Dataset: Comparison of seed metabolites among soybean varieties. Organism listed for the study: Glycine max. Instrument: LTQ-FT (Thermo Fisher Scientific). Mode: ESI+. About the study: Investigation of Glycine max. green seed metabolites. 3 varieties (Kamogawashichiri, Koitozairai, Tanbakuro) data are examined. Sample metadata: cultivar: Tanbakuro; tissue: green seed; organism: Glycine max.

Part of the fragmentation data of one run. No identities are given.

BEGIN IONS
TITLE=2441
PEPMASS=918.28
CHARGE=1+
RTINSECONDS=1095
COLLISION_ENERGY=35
451.06 100
289.18 25
467.83 15
273.21 11
890.00 5
END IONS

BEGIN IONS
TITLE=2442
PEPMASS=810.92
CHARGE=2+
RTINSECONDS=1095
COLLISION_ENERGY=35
736.64 100
680.10 75
737.51 28
1164.54 20
666.07 19
722.65 18
1165.57 14
788.56 13
681.17 12
787.87 11
1221.65 10
1065.54 9
793.74 7
723.56 6
END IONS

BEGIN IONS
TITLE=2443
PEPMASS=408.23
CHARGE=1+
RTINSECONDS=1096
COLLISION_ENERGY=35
229.03 100
211.11 20
390.42 9
391.09 5
END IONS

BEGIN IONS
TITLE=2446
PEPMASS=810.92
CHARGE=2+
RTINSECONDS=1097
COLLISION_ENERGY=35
736.45 100
680.07 78
737.15 66
1164.65 28
666.21 24
788.15 22
1165.61 15
723.07 14
793.32 13
681.10 13
1065.54 12
1221.60 11
722.38 10
1222.70 8
END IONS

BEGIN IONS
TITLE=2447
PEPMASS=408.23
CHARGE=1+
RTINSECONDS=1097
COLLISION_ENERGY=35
229.04 100
211.25 18
390.58 15
END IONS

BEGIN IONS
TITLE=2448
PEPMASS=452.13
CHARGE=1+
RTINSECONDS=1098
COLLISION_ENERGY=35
289.11 100
273.21 15
290.19 13
261.14 7
313.13 5
139.10 4
433.27 4
END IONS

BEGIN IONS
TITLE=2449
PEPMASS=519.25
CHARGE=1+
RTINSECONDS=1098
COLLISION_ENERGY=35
386.89 100
207.13 93
224.85 36
368.91 28
501.10 22
189.13 16
483.14 15
488.26 13
320.00 10
500.23 9
338.07 9
475.82 9
502.41 9
340.42 9
END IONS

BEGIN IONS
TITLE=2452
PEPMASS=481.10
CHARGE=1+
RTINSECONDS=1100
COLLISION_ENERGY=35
319.09 100
END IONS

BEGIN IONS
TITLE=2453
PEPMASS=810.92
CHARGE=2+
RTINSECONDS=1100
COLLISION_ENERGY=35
736.46 100
680.11 88
737.08 74
666.12 28
681.12 28
1164.53 25
788.03 21
1165.60 19
722.41 17
1221.60 14
793.58 12
1065.49 11
723.12 11
737.90 10
END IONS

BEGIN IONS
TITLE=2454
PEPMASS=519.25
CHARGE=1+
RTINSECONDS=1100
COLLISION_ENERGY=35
386.81 100
207.15 95
483.20 52
438.43 18
355.44 16
451.21 15
503.16 15
501.07 14
225.19 13
224.57 13
372.35 12
356.53 12
159.10 12
389.13 11
END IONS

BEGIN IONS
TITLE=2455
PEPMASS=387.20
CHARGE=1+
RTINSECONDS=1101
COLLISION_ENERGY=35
369.08 100
207.17 82
225.18 64
351.25 41
370.28 11
333.22 7
189.29 7
367.69 7
123.09 6
352.29 5
161.14 4
END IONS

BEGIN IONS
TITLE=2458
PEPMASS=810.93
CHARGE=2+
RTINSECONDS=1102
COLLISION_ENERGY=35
736.64 100
680.08 59
737.60 25
1164.63 20
788.18 19
722.66 18
680.93 13
1165.58 12
665.81 11
1065.55 10
666.55 10
1221.61 10
793.13 8
994.43 6
END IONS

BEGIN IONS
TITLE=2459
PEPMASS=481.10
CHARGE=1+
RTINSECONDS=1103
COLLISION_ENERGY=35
319.18 100
END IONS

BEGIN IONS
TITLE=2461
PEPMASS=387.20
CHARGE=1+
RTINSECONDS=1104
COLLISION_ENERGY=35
369.19 100
351.24 62
225.08 54
207.15 50
370.25 13
333.17 11
226.22 6
123.17 5
189.24 5
352.29 5
149.21 5
END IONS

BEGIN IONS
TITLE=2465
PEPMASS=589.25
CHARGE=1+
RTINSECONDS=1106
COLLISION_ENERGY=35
571.05 100
553.00 66
535.00 50
570.41 30
265.23 19
307.08 15
455.42 13
283.11 12
343.29 8
253.24 6
288.78 6
END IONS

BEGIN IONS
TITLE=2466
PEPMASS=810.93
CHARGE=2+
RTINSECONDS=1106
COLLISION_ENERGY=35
736.39 100
680.10 98
737.10 89
1164.60 32
666.13 29
722.65 26
788.15 26
1165.63 18
1065.61 15
680.91 12
793.63 12
727.72 11
1221.56 11
738.13 9
END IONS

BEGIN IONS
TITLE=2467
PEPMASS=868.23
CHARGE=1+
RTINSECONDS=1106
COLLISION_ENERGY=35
579.08 100
577.08 91
580.04 29
578.25 28
409.24 18
407.20 18
715.10 16
425.11 13
558.99 13
697.14 13
427.10 11
437.10 11
535.19 10
576.41 9
END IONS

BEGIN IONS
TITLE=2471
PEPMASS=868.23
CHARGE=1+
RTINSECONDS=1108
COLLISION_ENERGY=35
579.08 100
577.06 75
578.20 22
580.14 21
407.24 17
715.09 16
409.16 16
425.04 15
397.12 14
427.10 13
559.06 11
697.08 9
437.10 9
291.25 8
END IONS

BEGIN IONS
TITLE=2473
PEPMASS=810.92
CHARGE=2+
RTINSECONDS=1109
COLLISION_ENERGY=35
736.35 100
680.07 97
736.97 76
737.59 35
1164.62 29
666.07 28
722.60 27
788.10 26
1165.56 19
680.88 18
1221.58 18
1065.56 14
1066.54 12
793.23 10
END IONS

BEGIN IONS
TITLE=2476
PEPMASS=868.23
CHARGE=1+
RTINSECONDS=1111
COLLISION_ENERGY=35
579.10 100
576.98 93
578.17 37
580.19 30
425.05 20
407.16 19
409.14 19
427.10 18
559.16 14
715.06 13
397.22 12
437.12 10
697.27 10
289.17 9
END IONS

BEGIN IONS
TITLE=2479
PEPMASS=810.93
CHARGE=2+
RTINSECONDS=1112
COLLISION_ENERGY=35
736.43 100
737.16 86
680.04 79
1164.67 32
666.06 27
788.16 25
681.01 19
723.11 16
1165.65 13
1065.51 11
1221.64 10
793.24 10
1222.65 10
722.40 10
END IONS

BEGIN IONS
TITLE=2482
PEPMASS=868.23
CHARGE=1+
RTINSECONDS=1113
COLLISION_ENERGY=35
579.12 100
576.95 92
578.16 25
580.13 24
425.02 18
409.24 16
407.20 15
715.06 14
397.20 12
559.13 12
697.10 11
427.14 11
287.26 8
291.10 8
END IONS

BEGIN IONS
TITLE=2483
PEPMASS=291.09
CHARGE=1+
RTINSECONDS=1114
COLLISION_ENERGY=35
139.07 100
123.08 92
165.05 48
151.02 27
273.12 15
147.16 8
140.16 8
124.08 6
END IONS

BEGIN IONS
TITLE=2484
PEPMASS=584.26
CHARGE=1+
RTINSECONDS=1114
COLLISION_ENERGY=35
387.15 100
404.87 97
225.17 39
242.92 36
368.66 31
207.04 20
404.23 15
386.39 15
351.06 10
403.28 5
END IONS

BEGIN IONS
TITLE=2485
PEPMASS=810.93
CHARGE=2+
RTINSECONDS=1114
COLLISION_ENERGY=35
736.62 100
680.12 46
1164.65 17
737.55 16
788.16 14
722.57 13
1165.59 11
665.85 11
681.00 10
666.57 9
1221.60 8
793.25 8
1065.60 7
1166.64 6
END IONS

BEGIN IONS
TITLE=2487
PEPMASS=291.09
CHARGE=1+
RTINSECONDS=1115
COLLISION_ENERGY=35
123.08 100
139.09 99
165.02 46
151.08 27
273.06 18
147.09 8
140.15 7
124.17 7
166.14 6
END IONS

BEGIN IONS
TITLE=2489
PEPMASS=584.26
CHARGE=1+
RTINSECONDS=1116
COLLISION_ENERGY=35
404.79 100
387.09 80
242.86 34
225.03 33
207.23 20
368.94 16
386.47 14
368.10 12
351.20 9
404.07 8
403.44 5
END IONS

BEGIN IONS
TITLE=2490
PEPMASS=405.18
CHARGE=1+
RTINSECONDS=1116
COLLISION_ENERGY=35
209.23 100
387.32 36
343.39 17
152.11 15
386.46 14
225.16 13
190.95 8
285.01 7
131.00 7
368.57 7
351.33 5
385.27 5
227.01 5
END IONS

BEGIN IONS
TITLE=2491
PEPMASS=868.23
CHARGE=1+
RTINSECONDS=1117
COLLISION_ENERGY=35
579.12 100
576.98 85
578.20 26
580.06 23
425.08 22
715.11 21
559.08 21
407.15 19
409.27 16
426.96 14
697.15 14
291.21 11
289.11 11
271.20 8
END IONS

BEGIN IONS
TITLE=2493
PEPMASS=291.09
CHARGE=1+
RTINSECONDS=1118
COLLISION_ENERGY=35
123.08 100
139.09 96
165.05 44
151.09 25
273.07 16
147.15 7
140.15 6
124.13 5
166.16 4
END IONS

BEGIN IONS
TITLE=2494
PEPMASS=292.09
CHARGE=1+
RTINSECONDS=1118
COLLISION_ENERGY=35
123.03 100
139.03 99
165.11 46
151.05 24
273.07 16
147.13 7
140.16 7
124.12 6
166.18 5
END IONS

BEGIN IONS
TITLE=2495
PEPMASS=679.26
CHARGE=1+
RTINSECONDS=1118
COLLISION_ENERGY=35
347.27 100
209.19 90
498.84 52
291.25 45
481.05 16
526.89 14
660.41 4
END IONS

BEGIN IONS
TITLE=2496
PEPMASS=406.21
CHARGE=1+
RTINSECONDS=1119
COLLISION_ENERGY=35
209.13 100
131.14 6
END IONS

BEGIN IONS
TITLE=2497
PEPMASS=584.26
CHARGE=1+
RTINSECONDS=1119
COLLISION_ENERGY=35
387.06 100
404.94 94
225.05 38
243.00 32
368.97 29
207.10 19
404.05 19
368.08 10
293.24 8
351.01 7
END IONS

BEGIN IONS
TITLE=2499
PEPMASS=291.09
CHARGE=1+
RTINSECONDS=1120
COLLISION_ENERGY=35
139.09 100
123.07 95
165.06 45
151.04 24
273.11 16
147.14 10
124.09 6
140.08 5
166.16 4
END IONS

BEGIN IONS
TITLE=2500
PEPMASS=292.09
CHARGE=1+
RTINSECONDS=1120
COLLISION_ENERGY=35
139.12 100
123.11 96
165.06 48
151.04 28
273.10 15
124.20 7
147.12 7
140.16 6
166.12 6
END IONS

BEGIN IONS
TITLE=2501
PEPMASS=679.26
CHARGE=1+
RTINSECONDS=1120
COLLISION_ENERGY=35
347.31 100
209.13 94
291.09 75
498.99 62
481.22 16
526.92 8
329.25 5
END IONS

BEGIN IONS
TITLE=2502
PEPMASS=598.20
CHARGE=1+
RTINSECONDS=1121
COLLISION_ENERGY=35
291.21 100
580.48 19
END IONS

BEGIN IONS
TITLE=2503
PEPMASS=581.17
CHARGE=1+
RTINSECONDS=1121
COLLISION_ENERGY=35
291.19 100
409.18 17
428.24 16
427.06 15
411.23 14
429.16 13
441.21 11
562.13 11
410.21 11
544.19 10
561.22 10
563.28 7
543.17 6
442.17 6
END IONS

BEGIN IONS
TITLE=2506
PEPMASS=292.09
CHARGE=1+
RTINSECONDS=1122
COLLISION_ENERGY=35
123.08 100
139.12 97
165.08 49
151.13 24
273.11 17
124.20 8
147.08 8
140.21 7
166.07 5
END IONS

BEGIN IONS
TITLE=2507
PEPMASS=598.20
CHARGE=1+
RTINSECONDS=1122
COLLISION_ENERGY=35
291.17 100
580.83 14
END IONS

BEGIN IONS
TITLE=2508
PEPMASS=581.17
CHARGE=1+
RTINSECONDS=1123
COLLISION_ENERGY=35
291.18 100
427.05 23
411.18 20
409.21 14
429.10 13
562.25 12
544.06 12
428.04 11
561.13 9
563.25 8
367.31 8
393.02 7
543.01 6
410.24 5
END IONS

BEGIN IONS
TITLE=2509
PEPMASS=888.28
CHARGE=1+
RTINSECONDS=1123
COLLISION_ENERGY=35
580.34 100
606.07 41
END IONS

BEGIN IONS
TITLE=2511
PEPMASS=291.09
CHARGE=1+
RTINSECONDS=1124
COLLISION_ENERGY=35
123.11 100
139.17 94
165.05 46
151.05 27
273.12 16
147.18 7
124.14 6
140.14 5
END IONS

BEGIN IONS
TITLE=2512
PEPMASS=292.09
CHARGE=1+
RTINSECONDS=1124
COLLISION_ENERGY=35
123.04 100
139.07 98
165.09 51
151.02 25
273.13 19
124.17 9
147.09 7
140.14 6
166.02 4
END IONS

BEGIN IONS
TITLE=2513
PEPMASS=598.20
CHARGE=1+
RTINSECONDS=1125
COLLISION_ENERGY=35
291.14 100
580.78 5
580.14 5
END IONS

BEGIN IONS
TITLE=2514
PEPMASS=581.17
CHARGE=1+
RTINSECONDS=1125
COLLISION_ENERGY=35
291.11 100
427.11 18
562.17 14
411.17 14
429.16 13
428.13 13
544.03 12
409.13 9
410.07 9
441.24 8
367.32 6
422.09 6
442.07 6
561.00 5
END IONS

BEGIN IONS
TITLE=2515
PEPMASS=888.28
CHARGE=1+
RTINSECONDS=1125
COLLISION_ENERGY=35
767.40 100
543.38 90
580.57 78
556.56 56
291.02 43
525.38 42
END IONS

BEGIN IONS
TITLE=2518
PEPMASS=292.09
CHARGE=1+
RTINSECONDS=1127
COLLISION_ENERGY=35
139.07 100
123.07 99
165.15 47
150.99 24
273.09 19
140.13 10
147.16 6
124.11 6
166.12 4
END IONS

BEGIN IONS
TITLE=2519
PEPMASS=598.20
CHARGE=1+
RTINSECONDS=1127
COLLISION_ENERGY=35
291.12 100
580.29 14
580.94 4
END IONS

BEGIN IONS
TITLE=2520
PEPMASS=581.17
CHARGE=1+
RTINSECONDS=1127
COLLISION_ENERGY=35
291.10 100
427.14 24
429.28 21
428.18 16
409.27 13
562.99 12
367.38 12
561.08 12
562.17 11
544.23 9
441.29 7
543.22 6
411.03 6
410.28 5
END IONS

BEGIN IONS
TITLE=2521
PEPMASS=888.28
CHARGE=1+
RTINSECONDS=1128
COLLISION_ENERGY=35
828.83 100
469.41 17
609.99 10
734.99 6
END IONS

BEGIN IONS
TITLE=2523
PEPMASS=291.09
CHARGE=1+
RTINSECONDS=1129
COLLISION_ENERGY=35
139.02 100
123.04 96
165.10 50
151.05 22
273.05 15
147.08 8
124.10 7
140.10 6
END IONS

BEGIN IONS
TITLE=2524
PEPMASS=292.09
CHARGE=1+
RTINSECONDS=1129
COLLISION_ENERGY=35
123.07 100
139.17 96
165.06 46
151.05 26
273.11 14
147.18 8
140.17 7
124.17 6
166.05 5
END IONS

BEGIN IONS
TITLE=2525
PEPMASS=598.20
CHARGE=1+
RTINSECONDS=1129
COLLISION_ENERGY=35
291.22 100
580.18 17
467.30 8
566.12 5
END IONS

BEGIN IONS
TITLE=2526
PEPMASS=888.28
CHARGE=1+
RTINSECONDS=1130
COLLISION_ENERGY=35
291.07 100
736.32 84
709.99 70
779.32 60
759.57 54
375.01 41
703.34 41
409.21 27
467.41 25
END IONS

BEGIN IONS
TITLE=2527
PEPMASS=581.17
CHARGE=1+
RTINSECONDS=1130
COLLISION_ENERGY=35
291.16 100
367.35 27
427.10 23
544.29 22
562.25 20
560.97 14
428.23 14
553.84 11
570.80 9
502.23 8
368.51 8
273.42 8
545.10 8
335.49 7
END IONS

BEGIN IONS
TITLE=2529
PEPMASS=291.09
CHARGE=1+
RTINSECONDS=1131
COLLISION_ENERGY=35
123.08 100
139.10 96
165.07 47
151.05 24
273.10 18
147.08 10
124.10 5
140.06 5
END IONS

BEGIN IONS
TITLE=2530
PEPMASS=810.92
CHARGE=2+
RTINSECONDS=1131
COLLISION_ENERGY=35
736.62 100
680.09 63
1164.59 21
666.09 19
722.66 19
737.49 13
1165.73 12
787.92 12
1221.68 11
681.05 11
1065.51 10
788.60 8
793.20 8
728.17 6
END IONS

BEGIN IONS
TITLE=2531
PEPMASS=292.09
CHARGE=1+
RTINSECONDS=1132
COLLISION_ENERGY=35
123.04 100
139.06 95
165.05 47
151.01 26
273.13 20
140.07 9
124.10 7
147.15 6
166.10 4
END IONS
